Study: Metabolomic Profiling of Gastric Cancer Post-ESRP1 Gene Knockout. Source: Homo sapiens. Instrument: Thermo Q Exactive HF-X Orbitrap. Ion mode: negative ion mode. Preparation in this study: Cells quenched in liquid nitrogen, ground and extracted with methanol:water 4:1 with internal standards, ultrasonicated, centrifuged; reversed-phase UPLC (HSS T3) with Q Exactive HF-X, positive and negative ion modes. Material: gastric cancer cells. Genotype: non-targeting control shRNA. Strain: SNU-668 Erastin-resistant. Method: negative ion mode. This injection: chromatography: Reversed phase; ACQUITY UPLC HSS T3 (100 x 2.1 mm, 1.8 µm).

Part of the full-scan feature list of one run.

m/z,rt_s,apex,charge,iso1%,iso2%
170.8539,417,3.3e5,-,-,-
294.8306,417,3.1e5,-,-,-
289.9019,417,5.3e5,-,-,-
158.9368,418,1.4e6,-,-,-
247.8898,418,3.3e5,-,-,-
861.5484,418,3.2e5,-,-,-
191.8544,418,3.4e5,-,-,-
136.8621,419,1.2e6,-,-,-
115.9151,419,4.4e5,-,-,-
559.6007,419,4.2e5,-,-,-
384.7175,419,3.3e5,-,-,-
286.8612,419,3.2e5,-,-,-
746.5120,419,1.3e6,1,43,26
555.6800,419,3.3e5,-,-,-
213.8887,419,2.8e5,-,-,-
115.9432,420,1.2e6,-,-,-
80.9878,420,5.3e5,-,-,-
173.8568,420,2.9e5,-,-,-
146.9614,420,2.2e6,-,-,-
146.9581,421,8.7e5,-,-,-
115.9146,421,4.6e5,-,-,-
242.7898,421,3.7e5,-,-,-
577.5722,421,3.2e5,-,-,-
184.9266,421,2.8e5,-,-,-
115.9416,421,1.1e6,-,-,-
221.9023,422,4.0e5,-,-,-
232.9076,422,2.9e5,-,-,-
265.1477,422,2.8e5,-,-,-
439.7634,423,3.6e5,-,-,-
714.5068,423,6.8e5,1,59,-
740.5233,424,7.6e5,1,47,-
248.9215,424,4.4e5,-,-,-
117.9353,424,1.6e6,-,-,-
129.0183,424,3.6e5,-,-,-
132.8992,424,2.9e6,-,-,-
117.9276,424,2.5e6,-,-,-
748.5274,424,1.3e6,1,52,-
145.9488,424,7.9e5,-,-,-
218.9307,424,4.6e5,-,-,-
133.9226,425,2.2e6,-,-,-
169.8626,425,1.9e6,-,-,-
807.4875,425,3.3e5,-,-,-
539.7060,425,2.8e5,-,-,-
161.9127,425,2.8e6,-,-,-
134.8962,425,1.2e6,-,-,-
780.4689,425,3.6e5,-,-,-
137.8908,426,2.3e6,-,-,-
722.5120,426,2.1e6,1,42,-
200.8582,426,1.4e6,-,-,-
171.8597,426,1.3e6,-,-,-
258.9005,426,1.3e6,-,-,-
158.9668,426,6.6e5,-,-,-
247.8896,426,4.0e5,-,-,-
431.7043,426,3.7e5,-,-,-
257.8184,426,3.7e5,-,-,-
201.8583,426,3.3e5,-,-,-
134.8877,426,3.0e5,-,-,-
169.8332,426,1.0e6,-,-,-
429.7073,426,6.6e5,-,-,-
150.8887,426,6.2e5,-,-,-
171.8307,426,4.6e5,-,-,-
324.7620,426,4.6e5,-,-,-
134.8986,426,4.2e5,-,-,-
255.8218,426,3.4e5,-,-,-
158.9849,426,3.1e5,-,-,-
498.2265,426,2.8e5,-,-,-
132.8668,427,2.9e6,-,-,-
117.9180,427,2.6e6,-,-,-
159.0132,427,1.1e6,-,-,-
158.9821,427,6.9e5,-,-,-
90.9870,427,3.0e5,-,-,-
216.9335,427,1.2e6,-,-,-
180.8411,427,3.6e5,-,-,-
146.9988,428,1.5e6,-,-,-
158.9390,428,1.2e6,-,-,-
167.8359,428,7.0e5,-,-,-
119.9227,428,6.2e5,-,-,-
170.8629,428,2.9e5,-,-,-
340.8094,428,6.0e5,-,-,-
514.6843,428,4.4e5,-,-,-
141.8672,428,3.8e5,-,-,-
572.4803,429,1.0e6,1,38,41
599.4994,429,5.6e5,-,-,-
324.8354,429,4.3e5,-,-,-
349.8572,429,3.7e5,-,-,-
341.7439,429,3.1e5,-,-,-
170.8540,429,2.8e5,-,-,-
347.8601,429,5.8e5,-,-,-
126.9213,430,7.6e5,-,-,-
365.8310,430,5.0e5,-,-,-
528.6610,430,5.0e5,-,-,-
179.9458,430,3.8e5,-,-,-
264.8800,430,6.7e5,-,-,-
158.9823,430,5.9e5,-,-,-
413.7332,430,4.2e5,-,-,-
384.7177,430,3.8e5,-,-,-
545.6239,430,3.8e5,-,-,-
604.5908,430,2.9e5,-,-,-
239.8579,431,5.9e5,-,-,-
588.6169,431,3.6e5,-,-,-
197.8160,431,2.8e5,-,-,-
235.8638,431,1.5e6,-,-,-
259.9267,431,6.2e5,-,-,-
276.8323,431,6.1e5,-,-,-
187.9337,431,5.3e5,-,-,-
244.8764,431,3.8e5,-,-,-
82.9568,431,3.2e5,-,-,-
440.7518,431,3.0e5,-,-,-
243.9527,432,2.4e6,-,-,-
204.9240,432,2.0e6,-,-,-
237.8609,432,1.6e6,-,-,-
338.8123,432,1.5e6,-,-,-
145.9226,432,8.8e5,-,-,-
380.7969,432,8.2e5,-,-,-
351.7809,432,6.1e5,-,-,-
398.7677,432,5.3e5,-,-,-
543.6268,432,4.1e5,-,-,-
91.0190,432,4.0e5,-,-,-
438.7550,432,3.9e5,-,-,-
217.9006,432,3.5e5,-,-,-
644.5778,432,3.5e5,-,-,-
113.9879,432,3.1e5,-,-,-
400.1468,432,2.8e5,-,-,-
662.5494,432,2.8e5,-,-,-
295.8196,432,2.7e6,-,-,-
322.8384,432,1.3e6,-,-,-
262.8830,432,9.8e5,-,-,-
427.7104,432,9.0e5,-,-,-
367.7547,432,7.8e5,-,-,-
160.9145,432,7.1e5,-,-,-
454.7292,432,7.1e5,-,-,-
303.8513,432,5.4e5,-,-,-
321.8226,432,5.4e5,-,-,-
452.7321,432,5.0e5,-,-,-
94.9065,432,4.9e5,-,-,-
228.9024,432,4.8e5,-,-,-
456.7261,432,4.6e5,-,-,-
411.7362,432,4.5e5,-,-,-
304.8322,432,4.4e5,-,-,-
404.6853,432,4.1e5,-,-,-
516.6078,432,4.1e5,-,-,-
471.6914,432,4.0e5,-,-,-
572.6429,432,3.5e5,-,-,-
499.6454,432,3.2e5,-,-,-
646.5753,432,3.1e5,-,-,-
352.7619,432,3.1e5,-,-,-
293.8227,433,2.2e6,-,-,-
320.8414,433,1.3e6,-,-,-
231.9430,433,9.2e5,-,-,-
344.7300,433,8.8e5,-,-,-
245.8930,433,6.4e5,-,-,-
470.7029,433,5.7e5,-,-,-
220.8980,433,5.2e5,-,-,-
423.7897,433,4.8e5,-,-,-
421.7924,433,4.5e5,-,-,-
142.9280,433,4.0e5,-,-,-
280.8264,433,3.4e5,-,-,-
331.8510,433,2.8e5,-,-,-
177.9048,433,2.9e6,-,-,-
130.9912,433,2.6e6,-,-,-
179.9019,433,2.1e6,-,-,-
270.7979,433,1.8e6,-,-,-
336.8154,433,1.5e6,-,-,-
369.7519,433,1.4e6,-,-,-
253.8350,433,1.3e6,-,-,-
278.8568,433,9.3e5,-,-,-
154.8798,433,9.2e5,-,-,-
394.7735,433,7.5e5,-,-,-
206.9210,433,6.9e5,-,-,-
326.7592,433,6.8e5,-,-,-
218.8735,433,6.1e5,-,-,-
363.8343,433,5.3e5,-,-,-
319.8254,433,5.1e5,-,-,-
378.7997,433,4.8e5,-,-,-
243.8990,433,4.6e5,-,-,-
481.7478,433,4.1e5,-,-,-
382.7938,433,3.9e5,-,-,-
586.6198,433,3.7e5,-,-,-
483.6713,433,3.4e5,-,-,-
592.5378,433,3.3e5,-,-,-
230.8995,433,3.1e5,-,-,-
520.6018,433,2.9e5,-,-,-
311.7936,434,2.9e6,-,-,-
210.8418,434,1.5e6,-,-,-
297.8166,434,1.4e6,-,-,-
371.7489,434,1.1e6,-,-,-
353.7781,434,8.8e5,-,-,-
396.7707,434,8.4e5,-,-,-
387.7231,434,7.9e5,-,-,-
136.8765,434,7.7e5,-,-,-
278.8294,434,6.4e5,-,-,-
412.7446,434,6.3e5,-,-,-
305.8483,434,6.2e5,-,-,-
402.6884,434,6.1e5,-,-,-
272.7949,434,5.9e5,-,-,-
162.9121,434,5.4e5,-,-,-
485.6685,434,5.3e5,-,-,-
512.6874,434,5.1e5,-,-,-
530.6583,434,5.1e5,-,-,-
234.8476,434,5.0e5,-,-,-
